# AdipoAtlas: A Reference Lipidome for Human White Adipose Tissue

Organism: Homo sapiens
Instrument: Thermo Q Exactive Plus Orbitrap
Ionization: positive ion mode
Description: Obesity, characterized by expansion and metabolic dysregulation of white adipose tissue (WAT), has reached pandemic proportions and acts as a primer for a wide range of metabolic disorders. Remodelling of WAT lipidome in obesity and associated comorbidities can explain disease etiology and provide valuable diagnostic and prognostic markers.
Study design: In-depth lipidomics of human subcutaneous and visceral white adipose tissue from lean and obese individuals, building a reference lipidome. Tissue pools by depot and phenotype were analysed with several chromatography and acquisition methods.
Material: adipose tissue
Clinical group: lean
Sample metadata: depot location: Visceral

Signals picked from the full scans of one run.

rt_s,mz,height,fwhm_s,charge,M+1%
401,800.580,2.6e5,6,-,-
401,569.046,2.3e5,4,-,-
401,742.536,2.0e6,5,1,40
401,180.979,1.2e6,5,-,-
401,386.762,7.5e5,8,-,-
401,838.555,7.3e5,5,1,49
401,161.968,4.1e5,51,-,-
401,766.073,3.5e5,7,-,-
401,843.547,3.1e5,6,-,-
401,323.182,2.4e5,7,-,-
402,159.970,1.8e6,26,-,-
402,202.994,6.6e5,74,-,-
402,832.537,3.9e5,6,1,64
402,753.543,3.0e5,4,2,119
402,1136.338,2.9e5,3,-,-
402,800.023,2.8e5,13,-,-
402,392.780,2.6e5,5,-,-
402,391.772,2.2e5,5,-,-
402,385.754,4.6e5,8,-,-
402,745.055,3.5e5,4,-,-
402,756.045,2.8e5,9,-,-
402,395.767,2.7e5,5,-,-
403,430.229,6.2e5,6,-,-
403,387.264,4.9e5,8,-,-
403,744.495,4.0e5,7,1,40
403,532.329,2.4e5,3,-,-
403,726.505,3.6e5,7,-,-
404,235.118,4.2e5,6,-,-
404,372.746,2.9e5,6,2,38
404,544.692,7.5e5,13,-,-
404,214.085,4.4e5,9,-,-
404,207.123,4.0e5,6,-,-
405,298.186,1.7e6,6,1,14
405,291.084,1.3e6,6,1,13
405,160.023,2.2e5,74,-,-
405,692.523,9.4e5,6,1,40
405,291.075,8.4e5,6,1,11
405,313.066,7.2e5,8,-,-
405,379.095,3.9e5,6,-,-
405,373.078,2.6e5,5,-,-
